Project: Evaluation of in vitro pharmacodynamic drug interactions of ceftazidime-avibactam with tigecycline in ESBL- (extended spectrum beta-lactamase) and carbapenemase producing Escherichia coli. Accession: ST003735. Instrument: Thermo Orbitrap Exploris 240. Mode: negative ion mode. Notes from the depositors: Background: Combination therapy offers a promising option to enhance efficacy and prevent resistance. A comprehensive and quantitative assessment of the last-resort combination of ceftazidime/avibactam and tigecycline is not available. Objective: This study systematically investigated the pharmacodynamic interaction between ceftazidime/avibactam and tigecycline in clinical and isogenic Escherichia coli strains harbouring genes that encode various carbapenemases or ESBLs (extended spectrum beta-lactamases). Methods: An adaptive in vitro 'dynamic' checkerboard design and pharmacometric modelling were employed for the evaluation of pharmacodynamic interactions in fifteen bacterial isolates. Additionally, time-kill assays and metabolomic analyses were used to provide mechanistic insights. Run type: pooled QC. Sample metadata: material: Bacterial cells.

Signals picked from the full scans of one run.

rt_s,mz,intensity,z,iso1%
747,227.1040,7.6e4,-,-
748,245.1145,2.3e5,1,11
748,192.9116,1.1e5,-,-
748,273.8833,9.7e4,1,26
748,191.0200,8.1e5,-,-
748,182.9971,2.7e5,-,-
748,214.9692,8.4e4,-,-
749,61.0182,2.1e6,-,-
749,274.8724,3.0e5,-,-
749,254.9135,2.6e5,-,-
749,178.9729,2.2e5,-,-
749,328.9376,8.1e4,-,-
749,98.9740,8.0e4,-,-
750,78.9591,1.7e6,-,-
750,197.8952,1.0e6,1,12
750,178.8845,9.1e5,-,-
750,198.9181,1.3e5,-,-
750,184.9859,1.1e5,-,-
750,428.8568,1.1e5,-,-
750,207.9923,1.0e5,-,-
750,278.9499,8.9e4,-,-
750,198.9835,8.3e4,-,-
750,334.8801,7.7e4,-,-
751,176.9362,2.1e6,-,-
751,194.9007,4.4e5,-,-
751,231.0988,4.4e5,1,11
751,292.9237,4.0e5,-,-
751,314.9057,3.9e5,-,-
751,412.8830,2.6e5,-,-
751,213.0883,2.0e5,1,12
751,229.0121,1.3e5,-,-
751,133.9919,1.2e5,-,-
751,179.8847,1.1e5,1,16
751,296.8203,9.8e4,1,21
751,329.0759,9.6e4,1,17
751,532.8414,7.8e4,-,-
751,174.9472,6.3e5,-,-
751,216.9286,3.5e5,-,-
751,236.9029,9.3e4,-,-
751,158.9256,9.3e4,-,-
752,330.8797,1.3e5,-,-
752,434.8648,1.0e5,-,-
753,232.9026,1.1e5,-,-
753,60.0185,9.5e4,-,-
753,89.0245,3.3e5,1,5
753,184.9586,8.8e4,-,-
754,174.9472,5.7e5,-,-
754,166.9754,8.6e4,-,-
754,450.8387,7.5e4,-,-
754,152.9865,8.8e5,1,4
754,240.0186,8.9e4,-,-
755,352.8619,8.0e4,-,-
755,257.9750,8.0e4,-,-
756,191.0200,1.1e6,1,7
756,336.8878,9.6e4,-,-
756,133.0144,5.6e5,1,6
756,272.8834,4.7e5,-,-
756,195.9061,3.2e5,1,13
756,205.0355,2.2e5,-,-
756,192.9116,1.1e5,-,-
756,273.8833,9.0e4,-,-
758,147.0301,1.1e6,-,-
759,134.8948,7.0e5,-,-
759,116.9287,2.7e5,-,-
759,61.0183,2.0e6,-,-
759,147.0301,1.1e6,-,-
759,155.0020,4.9e5,-,-
759,217.0832,2.2e5,1,8
759,313.9312,9.2e4,-,-
761,61.0182,2.1e6,-,-
761,83.0252,3.3e5,-,-
761,73.0296,4.9e5,-,-
761,62.7837,2.7e5,-,-
761,523.9997,7.8e4,-,-
762,191.0200,8.3e5,-,-
762,155.0020,5.3e5,-,-
762,448.0047,1.9e5,1,15
762,545.9812,1.1e5,1,14
763,62.7838,4.1e5,-,-
763,587.0298,3.7e5,1,15
763,603.0039,1.5e5,1,18
763,685.0066,1.4e5,1,27
763,463.9785,7.2e4,-,-
764,133.0144,6.3e5,-,-
765,259.0226,1.5e5,1,6
765,179.0383,1.5e5,-,-
765,168.9814,1.1e5,-,-
766,618.0854,5.0e5,1,20
766,61.0181,2.1e6,-,-
767,420.0221,1.9e5,1,11
768,96.9697,1.8e6,-,-
768,233.0781,4.1e5,1,9
768,65.0146,1.9e5,-,-
768,106.0412,1.0e5,-,-
768,356.1040,8.4e4,-,-
768,155.0019,5.5e5,-,-
768,345.0081,7.0e4,-,-
769,246.0276,2.4e5,-,-
769,124.0197,1.7e5,-,-
769,248.0303,9.0e4,-,-
769,284.9868,7.6e4,-,-
770,61.0181,2.0e6,-,-
770,366.9903,9.9e4,-,-
771,269.0129,2.1e5,-,-
771,219.0624,1.8e5,-,-
772,261.0382,1.4e6,1,6
772,124.0197,1.7e5,-,-
772,246.0338,8.9e4,-,-
775,349.5357,1.1e5,2,21
776,338.5446,1.8e6,1,4
776,678.0951,5.1e5,1,22
776,339.0464,3.6e5,2,22
776,700.0773,7.4e4,1,20
776,96.9697,1.0e6,-,-
776,89.0245,3.6e5,-,-
777,61.0182,2.1e6,-,-
777,119.0172,2.5e5,-,-
777,60.0172,7.2e4,-,-
778,61.0182,1.9e6,-,-
778,115.0038,1.5e6,1,4
778,155.0019,5.5e5,-,-
778,73.0296,4.7e5,-,-
778,71.0139,4.7e5,1,3
778,259.0226,1.8e5,1,8
778,116.9287,2.5e5,-,-
779,65.0146,1.5e5,-,-
781,289.0332,3.4e5,1,7
781,83.0252,4.1e5,-,-
781,156.9911,4.1e5,-,-
781,106.0412,1.8e5,-,-
783,146.9661,4.8e5,-,-
784,155.0019,5.6e5,-,-
784,355.9785,8.0e4,-,-
785,61.0182,2.0e6,-,-
785,89.0245,3.3e5,-,-
785,129.0195,3.0e5,-,-
785,374.0634,1.4e5,2,26
786,362.0514,1.1e6,1,10
786,173.0093,6.6e5,1,6
786,156.9911,4.2e5,-,-
786,179.0383,1.5e5,-,-
786,85.0296,1.3e5,-,-
786,189.0519,2.8e5,1,8
786,313.9312,2.3e5,-,-
786,601.1622,9.2e4,1,20
787,639.1090,1.2e6,1,26
787,203.0676,7.9e4,-,-
788,286.9122,1.5e5,-,-
788,288.9092,7.0e4,-,-
790,83.0252,3.5e5,-,-
790,146.9661,5.5e5,-,-
790,242.1513,1.3e5,1,11
790,314.9306,7.7e4,-,-
792,96.9697,6.3e5,-,-
792,78.9591,8.7e4,-,-
793,83.0252,3.5e5,-,-
793,61.9891,1.6e5,-,-
793,60.0195,7.9e4,-,-
794,61.0182,1.9e6,-,-
794,402.9956,9.7e5,1,9
794,423.0306,1.2e5,-,-
795,424.9776,9.1e4,1,11
795,155.0019,5.7e5,-,-
796,146.9661,6.0e5,-,-
796,156.9911,4.0e5,-,-
796,83.0251,3.5e5,-,-
796,78.9591,8.8e4,-,-
798,61.0182,1.9e6,-,-
799,146.9662,5.8e5,-,-
800,179.0384,1.5e5,-,-
800,460.2056,1.1e5,1,20
801,61.0182,1.9e6,-,-
801,155.0020,5.9e5,-,-
801,106.0412,9.5e4,-,-
801,83.0252,4.0e5,-,-
801,480.9824,7.8e4,-,-
802,61.0182,2.0e6,-,-
803,156.9911,4.3e5,-,-
804,133.0144,7.1e5,-,-
804,179.0383,1.6e5,-,-
804,553.2242,1.9e5,1,25
804,569.1985,8.0e4,1,25
806,155.0019,6.1e5,-,-
806,179.0384,1.7e5,-,-
808,133.0144,1.5e6,-,-
808,241.0581,6.7e5,1,8
808,259.0226,4.8e5,1,6
808,106.0412,2.4e5,-,-
809,134.8948,9.6e5,-,-
809,236.9530,4.6e5,1,3
809,191.0200,4.3e5,1,8
809,116.9287,4.2e5,-,-
809,89.0245,3.7e5,-,-
809,165.0195,3.5e5,1,10
809,205.0355,1.5e5,1,9
809,149.0094,1.4e5,-,-
809,356.1722,9.6e4,1,22
809,98.9560,7.4e4,-,-
809,823.2952,7.1e4,-,-
809,195.9061,3.5e5,1,9
809,192.9116,1.3e5,-,-
809,236.9882,1.2e5,-,-
809,216.9096,1.1e5,-,-
809,822.6265,8.4e4,-,-
810,96.9602,1.7e6,-,-
810,136.8919,2.9e5,-,-
810,135.8950,1.0e5,-,-
811,61.0182,2.0e6,-,-
811,155.0019,6.6e5,-,-
812,822.9609,1.1e5,-,-
814,155.0020,6.6e5,-,-
814,313.9313,2.6e5,-,-
814,179.0384,1.6e5,-,-
814,386.0168,1.4e5,1,10
815,61.0182,1.9e6,-,-
815,278.0007,1.8e5,-,-
815,286.9122,1.6e5,-,-
819,258.0386,2.1e5,1,7
819,232.9249,1.2e5,-,-
819,146.9662,4.3e5,-,-
819,83.0252,4.1e5,-,-
820,91.0303,9.0e4,-,-
821,184.9859,4.1e5,-,-
822,133.0144,1.3e6,-,-
822,155.0020,6.5e5,-,-
823,184.9859,5.9e5,1,3
825,517.2267,9.4e4,1,28
826,252.9788,7.1e4,-,-
827,250.9818,1.8e5,-,-
828,61.0182,1.9e6,-,-
828,155.0020,6.4e5,-,-
829,83.0252,4.2e5,1,5
829,808.6229,2.1e5,3,101
830,141.0171,2.2e6,-,-
830,133.0144,1.5e6,-,-
830,210.9318,1.6e5,-,-
831,155.0019,6.6e5,-,-
831,208.9348,3.7e5,-,-
831,235.9538,2.0e5,-,-
832,133.0144,2.0e6,-,-
832,429.0884,4.9e5,1,13
833,356.0872,8.7e4,1,20
833,340.1131,2.1e5,1,15
835,155.0020,6.8e5,-,-
835,274.1411,2.5e5,1,16
836,449.1062,1.1e5,-,-
836,73.0296,5.1e5,-,-
838,89.0245,3.9e5,1,6
838,427.1242,4.5e5,1,18
838,445.0880,4.2e5,1,16
838,801.3247,1.7e5,1,31
838,97.2931,1.0e5,-,-
838,587.9791,7.2e4,1,27
839,505.9887,1.3e6,1,13
839,411.1504,9.6e5,1,16
839,191.0200,8.8e5,1,9
839,236.9882,3.7e5,1,5
839,779.3424,3.5e5,1,40
839,205.0356,3.1e5,1,9
839,65.0146,2.2e5,-,-
839,489.0934,2.2e5,1,19
839,263.4755,1.7e5,2,25
839,106.0412,1.6e5,-,-
839,149.0094,1.2e5,-,-
839,487.1355,1.1e5,1,23
839,235.9918,8.9e4,-,-
839,314.9657,8.4e4,-,-
839,817.2990,7.1e4,1,36
840,83.0252,4.0e5,-,-
840,426.0228,2.4e5,-,-
840,115.0038,1.7e5,-,-
840,61.0182,2.2e6,-,-
840,386.1216,7.2e4,-,-
841,179.0384,1.7e5,-,-
841,527.9706,8.4e4,-,-
841,341.1472,9.4e4,-,-
842,433.1322,1.1e5,1,22
843,141.0171,1.9e6,-,-
843,155.0019,6.8e5,-,-
846,156.9911,3.7e5,-,-
847,134.8950,4.0e5,-,-
847,195.9061,2.4e5,-,-
847,210.9319,1.7e5,-,-
848,402.0117,8.6e5,1,10
848,141.0171,2.0e6,-,-
848,116.9287,3.9e5,-,-
848,272.8834,3.5e5,-,-
848,313.9313,2.6e5,-,-
848,275.0888,1.4e5,1,13
848,423.9937,7.3e4,-,-
849,208.9348,4.3e5,-,-
849,286.9122,1.7e5,-,-
850,106.0412,1.2e5,-,-
850,288.9092,7.8e4,-,-
851,155.0020,7.1e5,-,-
851,146.9662,3.7e5,-,-
852,604.0700,2.4e5,1,16
852,337.0782,7.9e4,1,13
853,184.9859,5.0e5,1,4
853,620.0536,2.8e5,1,22
853,402.9956,7.8e4,-,-
854,83.0252,3.9e5,-,-
855,178.1214,4.9e5,-,-
855,179.1190,7.1e4,-,-
856,160.0826,9.8e4,-,-
856,131.0828,2.3e5,1,8
856,381.2390,2.1e5,-,-
856,277.1017,1.2e5,-,-
856,375.2188,1.1e5,-,-
856,397.2129,1.0e5,-,-
856,353.2368,1.0e5,-,-
856,569.3449,9.3e4,-,-
856,264.1023,7.4e4,-,-
857,136.0995,7.1e5,-,-
857,178.1214,6.4e5,-,-
857,83.0252,3.7e5,-,-
857,162.0982,2.2e5,-,-
857,359.2570,1.9e5,-,-
857,180.1218,1.9e5,-,-
857,539.3884,1.5e5,-,-
857,533.3682,1.4e5,-,-
858,61.0182,2.1e6,-,-
858,742.0680,5.6e5,1,23
858,255.1077,9.2e4,-,-
858,395.2336,9.2e4,-,-
859,119.0172,2.5e5,-,-
859,575.3648,1.1e5,-,-
860,61.0182,1.9e6,-,-
860,261.1278,3.3e5,-,-
860,179.0384,1.7e5,-,-
860,106.0412,1.2e5,-,-
861,141.0171,1.9e6,-,-
861,146.9661,4.6e5,-,-
861,137.1047,1.5e5,-,-
863,141.0171,2.0e6,-,-
863,156.9911,3.5e5,-,-
863,237.0833,9.4e4,-,-
866,141.0171,1.9e6,-,-
866,146.9661,6.1e5,-,-
867,61.0182,1.9e6,-,-
867,155.0019,6.8e5,-,-
868,61.0182,1.9e6,-,-
870,61.0182,2.0e6,-,-
871,73.0296,4.4e5,-,-
873,194.9060,1.6e6,-,-
873,166.9753,3.6e5,-,-
873,78.9591,3.0e5,-,-
873,106.0412,7.2e4,-,-
873,83.0252,3.9e5,-,-
873,179.0383,1.6e5,-,-
873,444.0566,1.2e5,-,-
874,156.9911,3.7e5,-,-
875,61.0182,1.9e6,-,-
875,305.0690,3.4e5,2,28
875,611.1446,2.7e5,1,27
875,119.0172,2.2e5,-,-
875,194.9060,2.0e6,-,-
875,61.0182,1.9e6,-,-
875,141.0171,1.8e6,-,-
875,134.8948,4.0e5,-,-
875,195.9060,3.0e5,-,-
875,136.8919,1.2e5,-,-
875,192.9116,9.8e4,-,-
875,783.2187,9.6e4,2,80
876,166.9753,8.0e5,1,3
876,155.0019,6.7e5,-,-
876,191.0200,3.9e5,1,6
876,228.0516,2.5e5,-,-
876,235.9538,2.3e5,-,-
876,205.0355,2.2e5,1,10
876,244.9526,9.5e4,-,-
876,246.0621,6.0e5,1,9
876,78.9591,5.5e5,-,-
876,442.0176,5.4e5,1,13
876,304.0611,8.9e4,-,-
877,482.9617,2.1e5,-,-
878,61.0182,2.0e6,-,-
878,146.9662,4.8e5,-,-
879,346.0273,7.4e4,-,-
881,325.0840,1.9e5,1,15
881,227.1016,1.5e5,-,-
881,236.0962,9.2e4,-,-
881,209.0772,8.5e4,-,-
882,146.9662,8.4e5,-,-
882,233.1217,3.2e5,-,-
882,150.1152,2.0e5,-,-
882,249.0956,1.1e5,-,-
882,160.0825,1.0e5,-,-
882,319.0638,8.7e4,-,-
883,83.0252,4.0e5,-,-
885,61.0182,2.0e6,-,-
887,141.0171,1.8e6,-,-
889,89.0245,3.7e5,-,-
890,601.0093,1.3e5,1,20
890,579.0273,8.4e5,1,17
890,155.0020,7.2e5,-,-
890,402.9956,2.5e5,1,12
890,289.0102,1.5e5,2,20
890,630.1039,9.5e4,2,48
892,141.0171,1.9e6,-,-
